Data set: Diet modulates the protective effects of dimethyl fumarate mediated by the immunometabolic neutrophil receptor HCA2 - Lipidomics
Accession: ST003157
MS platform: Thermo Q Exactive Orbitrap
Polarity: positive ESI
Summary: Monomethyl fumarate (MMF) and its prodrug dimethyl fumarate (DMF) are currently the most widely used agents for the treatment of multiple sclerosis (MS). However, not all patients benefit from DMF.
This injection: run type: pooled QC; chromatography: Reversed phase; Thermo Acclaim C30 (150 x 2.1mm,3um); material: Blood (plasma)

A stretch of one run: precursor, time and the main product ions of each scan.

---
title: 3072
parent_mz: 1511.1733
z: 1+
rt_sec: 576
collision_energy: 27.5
masses: [184.074, 125.000, 758.570, 753.614, 198.090, 185.077]
heights: [9999, 316, 232, 227, 141, 109]

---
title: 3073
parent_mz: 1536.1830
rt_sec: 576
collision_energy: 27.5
masses: [184.074, 125.000, 784.587, 198.089, 185.077, 752.602]
heights: [9999, 280, 175, 163, 154, 128]

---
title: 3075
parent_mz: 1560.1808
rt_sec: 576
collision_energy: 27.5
masses: [184.074, 808.598, 125.000, 198.090, 752.620]
heights: [9999, 257, 205, 166, 164]

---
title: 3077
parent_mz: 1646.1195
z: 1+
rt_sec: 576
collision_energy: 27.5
masses: [184.074, 185.078, 125.000, 758.572, 759.587, 186.078, 1084.565]
heights: [9999, 530, 394, 155, 141, 114, 108]

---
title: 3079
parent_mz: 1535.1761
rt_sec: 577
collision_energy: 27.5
masses: [184.074, 125.001, 185.078, 184.098, 313.040, 753.616, 782.566, 525.553, 621.793, 1222.991, 304.149, 132.291, 117.643]
heights: [9999, 375, 197, 179, 162, 160, 159, 152, 150, 149, 129, 123, 119]

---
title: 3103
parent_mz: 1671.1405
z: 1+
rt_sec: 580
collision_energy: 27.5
masses: [184.074, 185.077, 125.000, 784.588, 785.593]
heights: [9999, 430, 357, 218, 108]

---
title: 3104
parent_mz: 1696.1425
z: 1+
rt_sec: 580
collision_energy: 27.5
masses: [184.074, 185.077, 125.000, 808.588, 809.585]
heights: [9999, 424, 368, 197, 121]

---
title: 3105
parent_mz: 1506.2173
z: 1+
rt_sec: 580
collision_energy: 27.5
masses: [184.074, 753.615, 125.000, 198.089, 185.077]
heights: [9999, 428, 242, 149, 111]

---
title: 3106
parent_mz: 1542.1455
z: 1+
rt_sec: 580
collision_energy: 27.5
masses: [184.074, 185.077, 125.000, 198.090, 784.579, 758.562]
heights: [9999, 603, 374, 175, 132, 115]

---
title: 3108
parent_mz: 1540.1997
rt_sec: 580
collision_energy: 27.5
masses: [184.074, 185.077, 186.078, 125.000, 198.090]
heights: [9999, 1410, 428, 391, 215]

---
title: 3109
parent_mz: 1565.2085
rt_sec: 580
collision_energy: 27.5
masses: [184.074, 185.078, 186.079, 125.000, 198.089, 753.623]
heights: [9999, 1135, 429, 279, 205, 129]

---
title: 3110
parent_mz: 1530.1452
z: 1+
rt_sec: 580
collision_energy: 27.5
masses: [184.074, 125.000, 746.564, 784.578, 198.089]
heights: [9999, 300, 223, 168, 163]

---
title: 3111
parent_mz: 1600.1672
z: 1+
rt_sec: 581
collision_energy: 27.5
masses: [184.074, 125.000, 1159.012, 1312.799, 634.519, 224.505, 158.416]
heights: [9999, 313, 226, 216, 162, 115, 113]

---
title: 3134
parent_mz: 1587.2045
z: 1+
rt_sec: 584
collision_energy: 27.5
masses: [184.074, 834.600, 125.000, 753.621, 198.089, 185.077]
heights: [9999, 317, 246, 240, 203, 135]

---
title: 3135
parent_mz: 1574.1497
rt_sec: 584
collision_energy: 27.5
masses: [184.074, 125.000, 198.089, 766.580, 808.591, 1202.459]
heights: [9999, 297, 212, 160, 114, 110]

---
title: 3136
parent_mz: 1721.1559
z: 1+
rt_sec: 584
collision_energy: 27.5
masses: [184.074, 834.606, 125.000, 185.077, 835.617, 649.521, 1587.391, 774.513, 1413.309, 528.821, 626.471, 773.702]
heights: [9999, 343, 280, 275, 150, 146, 140, 138, 123, 115, 109, 109]

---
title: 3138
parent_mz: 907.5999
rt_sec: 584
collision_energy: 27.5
masses: [91.951, 671.504, 652.906, 266.962]
heights: [9999, 1357, 1073, 1013]

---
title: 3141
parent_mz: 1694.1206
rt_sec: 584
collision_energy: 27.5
masses: [623.502, 146.982, 184.074, 624.506, 747.494, 806.572, 601.528, 807.575, 748.499, 977.244, 562.509, 1146.927, 862.491, 438.451, 354.174, 254.191, 292.752, 302.639, 306.549, 184.388, 178.466, 172.513]
heights: [9999, 5239, 5205, 4484, 3977, 3095, 1631, 1387, 1046, 1005, 960, 953, 846, 745, 675, 631, 630, 619, 576, 513, 503, 500]

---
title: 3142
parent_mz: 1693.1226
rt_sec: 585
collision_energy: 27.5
masses: [623.501, 747.498, 146.982, 806.570, 601.523, 184.073, 785.086, 640.615, 331.303, 214.722, 144.502, 121.617]
heights: [9999, 4697, 4274, 2715, 2624, 2505, 940, 707, 653, 608, 480, 370]

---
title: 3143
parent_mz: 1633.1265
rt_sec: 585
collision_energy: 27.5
masses: [184.074, 687.952, 757.935, 568.012, 322.569, 664.567, 354.066, 322.395, 187.549, 172.620, 158.214, 123.614, 142.798]
heights: [9999, 547, 483, 479, 416, 406, 380, 378, 312, 305, 274, 249, 232]

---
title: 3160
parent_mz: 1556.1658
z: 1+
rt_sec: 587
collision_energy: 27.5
masses: [184.074, 125.000, 784.594, 198.090, 185.077, 620.248, 1148.589, 1037.038]
heights: [9999, 243, 221, 182, 132, 115, 107, 104]

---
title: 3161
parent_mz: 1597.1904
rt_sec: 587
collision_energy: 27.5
masses: [184.074, 185.078, 186.078, 146.982, 125.000, 623.505, 198.090, 676.116, 1133.569, 184.098, 358.630, 289.249, 266.572, 182.634]
heights: [9999, 1344, 503, 335, 328, 303, 228, 180, 167, 162, 153, 145, 135, 113]

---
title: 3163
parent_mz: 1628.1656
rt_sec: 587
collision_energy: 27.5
masses: [184.074, 146.982, 635.506, 649.522, 647.502, 623.503, 924.302, 771.497, 198.090, 1278.712, 673.525, 832.601, 270.300, 146.992, 281.586, 294.024, 353.298, 197.342, 293.536, 172.075, 185.744]
heights: [9999, 3181, 1682, 1456, 1159, 1132, 940, 912, 860, 851, 842, 732, 601, 590, 578, 569, 546, 530, 528, 460, 446]

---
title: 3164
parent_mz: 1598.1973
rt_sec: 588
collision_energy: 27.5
masses: [184.074, 185.077, 146.982, 623.501, 649.521, 198.089, 647.504, 186.078, 729.485, 755.495, 727.126, 624.511, 703.524, 802.497, 521.700, 403.022, 244.098, 338.272, 225.381, 386.780, 317.602, 263.618, 204.677, 180.895, 114.392]
heights: [9999, 1957, 1538, 1064, 912, 781, 777, 710, 669, 628, 592, 553, 524, 521, 505, 462, 443, 430, 421, 412, 409, 396, 379, 339, 235]

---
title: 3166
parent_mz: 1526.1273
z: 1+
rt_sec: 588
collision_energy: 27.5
masses: [184.074, 185.078, 125.000, 843.705, 1504.595, 126.676, 161.476, 216.795, 189.708, 127.161]
heights: [9999, 579, 267, 254, 211, 182, 180, 173, 158, 156]

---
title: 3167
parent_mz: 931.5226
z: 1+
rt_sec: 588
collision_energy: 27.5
masses: [286.991, 91.951, 931.522, 305.001, 572.755, 465.230, 461.173, 515.005, 328.020, 79.114]
heights: [9999, 3203, 1647, 638, 486, 450, 370, 366, 363, 307]

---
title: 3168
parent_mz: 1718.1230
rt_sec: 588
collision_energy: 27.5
masses: [647.495, 648.509, 184.073, 146.982, 1643.626, 778.677, 1556.570, 831.581, 493.282, 357.290, 245.125, 159.193, 165.667, 135.200, 194.142, 156.071, 134.903]
heights: [9999, 4802, 3615, 3452, 2459, 2073, 2036, 1997, 1931, 1700, 1282, 1248, 1156, 1081, 1037, 1000, 961]

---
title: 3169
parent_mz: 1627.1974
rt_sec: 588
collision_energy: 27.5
masses: [184.074, 647.509, 146.982, 198.089, 812.114, 623.512, 646.555, 569.369, 648.509, 561.023, 466.995, 204.017, 264.015, 210.288, 211.056, 175.096, 151.061, 138.868]
heights: [9999, 2514, 2032, 1245, 1044, 965, 959, 945, 942, 797, 762, 738, 635, 602, 583, 578, 535, 525]

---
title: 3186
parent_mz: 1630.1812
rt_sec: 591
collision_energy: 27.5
masses: [184.074, 146.982, 636.507, 650.520, 601.522, 624.501, 623.505, 635.508, 125.000, 649.517, 800.581, 818.578, 676.060, 590.457, 215.685, 152.225, 198.089, 246.439, 238.992, 154.973, 171.614, 139.085]
heights: [9999, 846, 552, 443, 391, 352, 345, 327, 293, 283, 275, 274, 268, 239, 229, 220, 218, 195, 185, 176, 160, 151]

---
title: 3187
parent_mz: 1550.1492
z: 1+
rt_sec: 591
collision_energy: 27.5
masses: [184.074, 125.000, 185.077, 713.985, 146.982, 549.970, 259.190, 215.139, 292.057, 183.036, 263.532]
heights: [9999, 288, 196, 157, 143, 138, 126, 118, 118, 117, 111]

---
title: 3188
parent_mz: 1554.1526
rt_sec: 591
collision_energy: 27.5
masses: [184.074, 623.510, 631.450, 352.906, 1168.114, 335.231, 828.942, 185.077, 482.946, 125.000, 371.468, 146.981, 306.574]
heights: [9999, 488, 290, 281, 280, 270, 259, 257, 250, 236, 213, 191, 189]

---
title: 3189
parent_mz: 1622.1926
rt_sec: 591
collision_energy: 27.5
masses: [184.074, 185.078, 146.982, 1555.338, 1555.778, 125.000, 623.504, 635.510, 1352.344, 709.512, 673.530, 186.079, 536.052, 315.495, 198.090, 164.568, 195.660, 136.277, 125.647, 148.172, 126.915, 133.039]
heights: [9999, 884, 568, 315, 314, 311, 307, 276, 266, 249, 245, 229, 220, 215, 172, 170, 166, 152, 148, 144, 112, 107]

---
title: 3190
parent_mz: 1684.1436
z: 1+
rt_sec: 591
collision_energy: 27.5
masses: [184.074, 146.982, 794.454, 564.880, 587.772, 358.610, 294.245, 125.000, 122.874]
heights: [9999, 1106, 696, 648, 629, 544, 455, 398, 353]

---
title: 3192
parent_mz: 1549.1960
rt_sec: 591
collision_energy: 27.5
masses: [184.074, 471.015, 610.283, 146.982, 1062.285, 125.000, 553.090, 172.182, 155.101, 118.143]
heights: [9999, 376, 367, 358, 333, 300, 283, 256, 190, 178]

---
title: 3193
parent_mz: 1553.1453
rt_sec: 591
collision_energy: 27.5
masses: [184.074, 185.077, 477.556, 1421.257, 146.982, 1092.672, 206.151, 427.863, 288.623, 169.126, 131.462, 191.931, 158.150, 124.999]
heights: [9999, 809, 665, 660, 639, 630, 536, 515, 480, 419, 398, 392, 377, 370]

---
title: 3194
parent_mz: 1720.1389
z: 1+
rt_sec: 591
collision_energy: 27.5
masses: [146.982, 674.521, 649.520, 184.073, 673.514, 1718.473, 650.518, 981.228, 439.952, 525.300, 234.398, 295.594, 253.511, 164.182, 172.833, 192.683, 205.927, 145.880, 205.841, 153.106, 154.699]
heights: [9999, 9057, 8520, 5600, 4240, 4231, 4221, 4189, 3498, 3383, 3174, 2822, 2688, 2612, 2612, 2602, 2356, 2346, 2336, 2127, 2107]

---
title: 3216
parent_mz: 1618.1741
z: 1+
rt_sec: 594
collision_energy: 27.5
masses: [184.074, 146.982, 623.507, 650.526, 125.000, 649.522, 624.513, 747.492, 806.581, 807.586, 198.091, 185.077, 784.601, 1484.589, 832.598, 290.561, 317.190, 418.798, 414.429, 321.967, 252.705, 207.276, 182.493, 153.884]
heights: [9999, 657, 565, 390, 350, 331, 289, 240, 209, 205, 191, 190, 189, 173, 170, 146, 144, 131, 131, 125, 121, 106, 104, 102]

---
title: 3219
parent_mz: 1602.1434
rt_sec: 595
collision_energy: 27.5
masses: [184.074, 635.505, 623.505, 146.982, 747.497, 759.497, 646.553, 806.576, 818.573, 613.522, 599.662, 923.232, 486.853, 393.809, 198.089, 408.093, 235.198, 274.250, 135.922, 122.922]
heights: [9999, 8363, 7187, 6923, 4018, 3315, 2202, 2129, 2097, 1820, 1318, 1238, 1196, 1105, 1023, 982, 976, 939, 916, 684]

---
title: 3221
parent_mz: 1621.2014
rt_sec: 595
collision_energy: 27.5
masses: [184.074, 185.078, 125.000, 146.982, 1562.392, 1595.717, 658.100, 983.390, 574.088, 419.085, 482.856, 345.752, 464.019, 369.164, 414.996, 221.691, 223.461, 154.686, 182.795, 135.991, 149.818, 133.710]
heights: [9999, 926, 399, 355, 316, 277, 264, 260, 242, 229, 227, 225, 223, 221, 217, 193, 176, 172, 162, 148, 144, 128]

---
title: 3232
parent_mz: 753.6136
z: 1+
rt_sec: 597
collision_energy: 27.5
masses: [184.074, 86.097, 125.000]
heights: [9999, 334, 145]
